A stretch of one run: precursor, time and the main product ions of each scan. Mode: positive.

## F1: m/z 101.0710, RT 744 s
101.072|100%
100.075|14%
100.113|6%

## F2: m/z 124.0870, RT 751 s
124.087|100%
123.090|16%
124.037|9%
123.911|1%

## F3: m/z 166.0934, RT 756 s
166.092|100%
120.080|68%
124.088|47%
109.076|12%
148.087|12%
97.076|10%
83.060|9%
122.027|9%
149.022|8%
150.066|7%

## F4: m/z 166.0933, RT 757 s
166.095|100%
120.080|60%
125.075|13%
151.011|8%
124.085|8%
83.061|7%

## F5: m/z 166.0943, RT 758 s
166.098|100%
120.079|59%
124.089|37%
148.082|20%
83.059|14%
97.079|12%
124.053|11%
149.084|10%
107.048|8%
121.077|4%

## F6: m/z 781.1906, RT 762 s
781.188|100%
371.099|6%
355.072|5%
184.075|5%
446.124|4%
372.115|4%
357.066|3%
298.094|2%
225.047|2%
101.073|2%
299.059|2%
445.125|2%
737.487|2%
233.165|2%

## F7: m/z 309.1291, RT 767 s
309.133|100%
274.094|58%
307.104|39%
307.154|32%
290.085|30%
263.177|23%
292.119|17%
272.084|16%
139.042|16%
147.011|15%
241.099|14%
167.029|13%
221.149|13%
281.086|13%

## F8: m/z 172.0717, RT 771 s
172.074|100%
128.047|75%
130.062|18%
129.052|15%

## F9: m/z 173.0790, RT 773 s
173.079|100%
128.045|15%
82.053|9%
157.973|5%
131.060|4%
130.056|4%
159.107|3%

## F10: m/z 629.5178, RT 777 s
629.512|100%
627.495|93%
626.495|20%
609.496|12%
627.410|9%
117.090|9%
423.332|7%
123.122|7%
355.079|7%
99.081|7%
611.514|7%
313.200|6%
612.497|6%
371.097|6%

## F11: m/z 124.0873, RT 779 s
124.088|100%
123.091|12%
123.060|4%
123.964|3%
124.031|2%
123.984|1%

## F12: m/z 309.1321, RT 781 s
309.132|100%
307.189|36%
274.093|28%
292.102|13%
307.160|9%
307.111|7%
256.082|6%
167.034|5%
272.077|5%
307.261|5%
307.230|5%
290.099|5%
262.186|4%
254.068|4%

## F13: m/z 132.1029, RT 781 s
86.096|100%
132.104|87%
87.100|6%

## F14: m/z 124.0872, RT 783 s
124.088|100%
83.064|3%

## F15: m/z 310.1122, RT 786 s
274.091|100%
266.115|62%
167.038|57%
123.007|54%
127.035|54%
274.051|54%
79.052|52%
84.043|50%
176.064|48%
250.103|48%
127.072|46%
197.051|41%
228.073|41%
112.038|39%

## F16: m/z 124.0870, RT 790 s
124.087|100%
83.062|3%

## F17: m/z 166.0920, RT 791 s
166.095|100%
124.088|29%
120.081|25%
121.086|19%
149.100|8%
155.819|8%
107.051|7%
109.047|6%
150.067|6%
125.093|6%

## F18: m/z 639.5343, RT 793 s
639.533|100%
637.510|42%
636.530|12%
636.954|12%
560.584|9%
637.416|9%
637.168|8%
637.460|8%
303.205|7%
603.530|7%
339.157|7%
330.266|6%
637.697|6%
636.685|6%

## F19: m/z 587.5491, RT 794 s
587.547|100%
585.488|16%
584.490|8%
299.130|6%
300.140|5%
137.135|4%
415.946|3%
299.087|3%
97.950|2%
305.167|2%
574.279|2%
224.157|2%
519.350|2%
175.133|2%

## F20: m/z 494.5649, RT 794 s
494.564|100%
492.404|5%
268.080|4%
183.048|4%
305.114|4%
242.276|3%
116.070|3%
162.912|3%
331.118|3%
145.101|3%
289.179|3%
306.984|3%
347.991|2%
387.217|2%

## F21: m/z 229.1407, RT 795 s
229.142|100%
162.999|11%
189.112|10%
162.052|5%
184.887|5%

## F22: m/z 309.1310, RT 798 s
309.130|100%
307.185|33%
212.064|22%
274.091|20%
195.064|14%
268.984|13%
121.025|12%
208.149|12%
273.084|12%
263.153|11%
174.019|11%
242.006|11%
273.113|9%
177.066|8%

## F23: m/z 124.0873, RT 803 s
124.088|100%
83.060|3%

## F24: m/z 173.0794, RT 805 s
173.079|100%
128.044|11%
130.062|5%
103.059|5%

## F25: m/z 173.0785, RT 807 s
173.081|100%
130.062|28%
128.049|23%
90.977|10%
87.095|9%
78.958|8%
133.039|4%

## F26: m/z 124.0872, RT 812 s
124.087|100%
107.066|2%

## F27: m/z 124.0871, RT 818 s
124.087|100%
123.092|17%
123.963|3%
124.043|2%
123.056|2%

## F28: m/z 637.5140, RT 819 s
637.513|100%
330.251|30%
635.507|7%
409.761|6%
331.249|6%
623.185|6%
267.179|6%
622.686|5%
505.329|5%
306.201|4%
215.147|4%
438.288|4%
273.187|4%
293.197|4%

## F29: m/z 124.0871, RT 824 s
124.087|100%
98.998|3%

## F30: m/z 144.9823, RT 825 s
121.966|100%
144.981|80%
123.965|27%
131.959|8%
104.045|5%
103.050|4%
133.961|3%
77.038|3%
103.946|3%

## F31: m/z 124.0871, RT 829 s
124.087|100%
107.059|2%

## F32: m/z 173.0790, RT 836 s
173.081|100%
130.061|23%
106.949|12%
156.041|7%
128.035|5%

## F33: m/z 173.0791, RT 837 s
173.078|100%
117.043|17%
139.077|12%

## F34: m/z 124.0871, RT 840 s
124.087|100%
100.042|3%

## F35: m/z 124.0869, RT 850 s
124.087|100%
84.058|2%

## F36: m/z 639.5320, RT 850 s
637.435|100%
636.933|91%
639.530|85%
637.182|84%
637.685|61%
637.518|49%
637.939|18%
622.923|8%
351.230|8%
636.526|7%
637.327|7%
637.854|6%
636.437|6%
636.184|5%

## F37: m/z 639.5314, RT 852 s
637.181|100%
637.436|84%
636.935|81%
639.532|65%
637.514|40%
637.690|39%
637.933|22%
636.529|6%
467.306|4%
636.669|4%
637.329|4%
637.371|3%
99.079|3%
307.959|3%

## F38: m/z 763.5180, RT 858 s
101.071|100%
102.073|7%
760.527|6%
763.510|5%
680.470|4%
624.314|4%
371.243|4%
761.174|4%
467.332|3%
455.302|3%
752.352|3%
117.083|3%
760.835|3%
547.710|3%

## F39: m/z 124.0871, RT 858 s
124.087|100%
123.093|11%
123.961|4%
124.040|4%

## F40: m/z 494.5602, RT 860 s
494.566|100%
252.962|6%
426.935|5%
268.314|5%
379.264|4%
433.238|4%
302.949|4%
275.066|3%
401.987|3%
479.482|3%
231.058|2%
425.157|2%
205.140|2%

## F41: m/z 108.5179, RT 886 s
87.005|100%
96.009|45%
99.015|36%
105.014|34%
96.994|30%
98.947|30%
77.999|29%
98.013|22%

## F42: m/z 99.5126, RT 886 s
97.009|100%
88.004|44%
98.008|25%
87.004|15%
89.005|12%
90.947|11%
96.919|11%
97.100|6%
97.074|6%

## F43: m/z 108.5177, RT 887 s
87.006|100%
96.008|51%
99.952|14%
86.007|12%
99.013|11%
98.014|10%
74.997|9%
90.948|6%

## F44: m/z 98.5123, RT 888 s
87.005|100%
96.009|69%
97.008|32%
93.004|17%
86.006|15%
90.944|8%

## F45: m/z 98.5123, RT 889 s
96.010|100%
87.004|62%
78.999|5%
86.878|4%
95.013|3%
89.000|3%

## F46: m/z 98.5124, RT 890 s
96.009|100%
87.004|95%
90.946|9%
86.007|6%
90.009|4%
95.011|4%
86.890|3%
87.059|3%
88.002|3%
79.000|3%
97.009|2%

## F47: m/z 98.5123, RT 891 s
96.010|100%
87.004|94%
97.010|13%
95.013|7%
88.004|6%
86.006|5%
77.998|5%
90.946|5%

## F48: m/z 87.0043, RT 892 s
86.007|100%
87.003|22%
86.096|13%
86.112|5%
86.072|2%

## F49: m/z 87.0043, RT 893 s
87.004|100%
78.999|32%

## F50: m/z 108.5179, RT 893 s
87.004|100%
96.010|75%
95.011|10%
105.015|9%
77.999|8%
86.007|7%
99.948|3%

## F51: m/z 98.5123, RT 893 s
96.010|100%
87.004|97%
97.010|9%
90.948|9%
86.007|8%
77.999|6%
95.012|5%

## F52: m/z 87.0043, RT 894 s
87.005|100%
77.001|21%
76.931|16%

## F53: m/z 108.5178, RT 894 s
87.004|100%
96.010|80%
105.015|9%
86.006|9%
77.999|9%
95.012|7%
99.948|4%
99.013|4%
90.947|3%

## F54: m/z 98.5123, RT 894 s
96.010|100%
87.004|99%
95.011|10%
86.006|10%
97.010|8%
90.947|7%
77.998|6%
88.005|4%

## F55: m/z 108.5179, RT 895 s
87.004|100%
96.009|73%
77.999|9%
86.007|8%
95.012|7%
105.015|6%
99.014|4%
90.947|3%
99.948|3%

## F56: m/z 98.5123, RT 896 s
96.010|100%
87.004|80%
97.009|9%
86.007|8%
90.948|7%
77.999|6%
95.012|5%
88.006|3%

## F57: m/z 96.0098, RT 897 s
87.004|100%
96.010|53%
90.948|12%
86.008|7%
77.999|5%

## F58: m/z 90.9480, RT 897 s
87.004|100%
90.948|15%
78.000|8%

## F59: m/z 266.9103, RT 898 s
226.894|100%
208.882|62%
254.889|50%
236.877|30%
164.895|30%
238.899|30%
264.876|24%
266.910|21%
120.079|21%
248.903|21%
264.913|20%
255.878|18%
258.949|18%
144.908|17%

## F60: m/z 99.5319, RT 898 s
87.005|100%
96.010|58%
90.948|9%
77.999|9%
97.010|5%
88.005|3%
86.006|3%
95.011|2%
97.969|2%

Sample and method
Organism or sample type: Mus musculus
MS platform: maXis
This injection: health: NASH, obesity, HCC,CD8KO, ABX; strain: C57Bl/6; method: reverse phase C18, ESI positive, maXis Impact HD; treatment: high-fat diet; material: feces; antibiotics: ampicillin, vancomycin, neomycin, metronidazole; genotype: Cd8a knockout; extract: ethanol-water (9:1); time: 11 months
Title: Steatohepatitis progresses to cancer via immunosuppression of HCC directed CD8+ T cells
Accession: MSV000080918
